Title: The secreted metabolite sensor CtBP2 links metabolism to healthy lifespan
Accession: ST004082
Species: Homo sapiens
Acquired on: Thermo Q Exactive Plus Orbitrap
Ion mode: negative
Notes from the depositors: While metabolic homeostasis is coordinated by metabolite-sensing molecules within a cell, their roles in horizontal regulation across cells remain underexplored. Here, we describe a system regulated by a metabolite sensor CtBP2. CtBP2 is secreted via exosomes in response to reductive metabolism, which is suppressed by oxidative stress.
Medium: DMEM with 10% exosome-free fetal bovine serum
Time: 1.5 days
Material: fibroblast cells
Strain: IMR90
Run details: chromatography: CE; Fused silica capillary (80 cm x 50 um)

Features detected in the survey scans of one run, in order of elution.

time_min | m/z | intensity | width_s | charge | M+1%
6.44 | 476.057 | 1.1e4 | 3 | - | -
6.44 | 279.233 | 9.0e3 | 7 | 1 | 19
6.44 | 574.034 | 8.4e3 | 3 | - | -
6.44 | 217.119 | 5.7e3 | 3 | - | -
6.45 | 280.103 | 5.2e4 | 4 | 1 | 11
6.45 | 378.080 | 2.0e4 | 4 | 1 | 13
6.45 | 261.134 | 6.7e3 | 3 | - | -
6.45 | 289.115 | 1.0e5 | 3 | 1 | 11
6.45 | 387.092 | 2.8e4 | 3 | 1 | 12
6.45 | 293.099 | 1.4e4 | 5 | 1 | 11
6.45 | 485.069 | 1.1e4 | 3 | 1 | 15
6.45 | 583.046 | 8.9e3 | 3 | - | -
6.45 | 391.075 | 6.4e3 | 5 | - | -
6.46 | 271.104 | 1.3e4 | 3 | - | -
6.47 | 241.059 | 7.1e4 | 4 | 1 | 7
6.47 | 437.013 | 8.0e3 | 4 | - | -
6.48 | 339.036 | 1.3e4 | 4 | - | -
6.48 | 534.990 | 8.9e3 | 4 | - | -
6.49 | 253.217 | 2.3e4 | 5 | 1 | 17
6.49 | 325.184 | 2.1e4 | 18 | 1 | 22
6.49 | 242.176 | 1.9e4 | 3 | 1 | 16
6.49 | 270.065 | 1.3e4 | 3 | - | -
6.49 | 368.042 | 6.4e3 | 3 | - | -
6.50 | 275.125 | 7.2e4 | 3 | 1 | 12
6.50 | 94.981 | 5.0e4 | 3 | - | -
6.50 | 311.168 | 5.0e4 | 10 | - | -
6.50 | 174.947 | 4.3e4 | 15 | - | -
6.50 | 108.996 | 3.9e4 | 5 | - | -
6.50 | 176.936 | 3.8e4 | 13 | - | -
6.50 | 75.561 | 1.9e4 | 6 | - | -
6.50 | 373.101 | 1.6e4 | 3 | 1 | 12
6.50 | 155.002 | 1.3e4 | 54 | - | -
6.50 | 423.161 | 8.7e3 | 15 | - | -
6.50 | 257.114 | 6.8e3 | 3 | - | -
6.50 | 232.094 | 6.2e3 | 5 | - | -
6.50 | 471.078 | 5.5e3 | 3 | - | -
6.51 | 418.069 | 1.5e4 | 4 | 1 | 14
6.51 | 696.021 | 5.5e3 | 3 | - | -
6.51 | 304.115 | 1.6e5 | 3 | 1 | 11
6.51 | 320.092 | 9.0e4 | 4 | 1 | 12
6.51 | 402.091 | 3.1e4 | 3 | 1 | 12
6.51 | 516.045 | 7.2e3 | 4 | - | -
6.51 | 260.089 | 5.2e3 | 2 | - | -
6.52 | 500.068 | 8.1e3 | 4 | - | -
6.52 | 598.045 | 7.5e3 | 4 | - | -
6.53 | 409.145 | 1.6e4 | 10 | - | -
6.53 | 380.042 | 1.5e4 | 4 | - | -
6.53 | 478.019 | 5.7e3 | 3 | - | -
6.53 | 290.088 | 5.0e3 | 3 | - | -
6.54 | 288.120 | 4.8e4 | 4 | 1 | 12
6.54 | 94.981 | 4.6e4 | 3 | - | -
6.54 | 108.996 | 4.1e4 | 4 | - | -
6.54 | 282.065 | 2.2e4 | 3 | 1 | 9
6.54 | 266.088 | 1.4e4 | 4 | - | -
6.54 | 312.172 | 9.4e3 | 10 | - | -
6.54 | 221.131 | 9.0e3 | 3 | - | -
6.54 | 386.097 | 6.9e3 | 3 | - | -
6.54 | 251.201 | 6.5e3 | 4 | - | -
6.54 | 364.064 | 6.2e3 | 3 | - | -
6.55 | 76.970 | 2.0e4 | 8 | - | -
6.55 | 98.974 | 6.6e3 | 4 | - | -
6.55 | 250.093 | 5.8e3 | 3 | - | -
6.56 | 154.947 | 5.7e3 | 18 | - | -
6.57 | 309.174 | 9.2e3 | 5 | 1 | 18
6.57 | 468.991 | 7.6e3 | 3 | - | -
6.58 | 273.038 | 8.0e4 | 3 | 1 | 9
6.58 | 267.072 | 4.2e4 | 3 | 1 | 11
6.58 | 174.947 | 4.1e4 | 18 | - | -
6.58 | 365.048 | 1.7e4 | 3 | 1 | 10
6.58 | 371.015 | 1.2e4 | 3 | - | -
6.58 | 463.026 | 1.1e4 | 4 | - | -
6.58 | 561.002 | 1.0e4 | 3 | - | -
6.58 | 395.129 | 7.4e3 | 9 | - | -
6.58 | 566.968 | 7.3e3 | 3 | - | -
6.58 | 94.981 | 4.7e4 | 4 | - | -
6.58 | 249.186 | 6.5e3 | 4 | - | -
6.59 | 259.130 | 2.6e4 | 4 | 1 | 9
6.59 | 290.099 | 1.0e4 | 3 | - | -
6.59 | 444.972 | 8.3e3 | 8 | - | -
6.59 | 339.199 | 7.0e3 | 21 | - | -
6.59 | 494.969 | 6.5e3 | 7 | - | -
6.60 | 75.561 | 2.0e4 | 9 | - | -
6.60 | 211.134 | 5.7e3 | 3 | - | -
6.60 | 394.975 | 4.9e3 | 14 | - | -
6.61 | 227.201 | 4.6e4 | 5 | 1 | 16
6.61 | 176.936 | 3.3e4 | 4 | - | -
6.61 | 166.018 | 2.7e4 | 2 | - | -
6.61 | 225.186 | 7.6e3 | 4 | 1 | 17
6.62 | 297.153 | 2.9e4 | 8 | 1 | 17
6.62 | 328.045 | 8.3e3 | 3 | - | -
6.63 | 286.060 | 2.6e5 | 4 | 1 | 9
6.63 | 166.018 | 4.5e4 | 3 | 1 | 4
6.63 | 384.037 | 4.2e4 | 4 | 1 | 8
6.63 | 274.104 | 2.0e4 | 4 | 1 | 10
6.63 | 482.014 | 1.5e4 | 4 | 1 | 15
6.63 | 677.967 | 1.4e4 | 3 | - | -
6.63 | 481.137 | 7.0e3 | 5 | 2 | 54
6.64 | 579.990 | 2.0e4 | 4 | 1 | 10
6.64 | 523.057 | 5.1e3 | 4 | - | -
6.64 | 94.981 | 4.4e4 | 2 | - | -
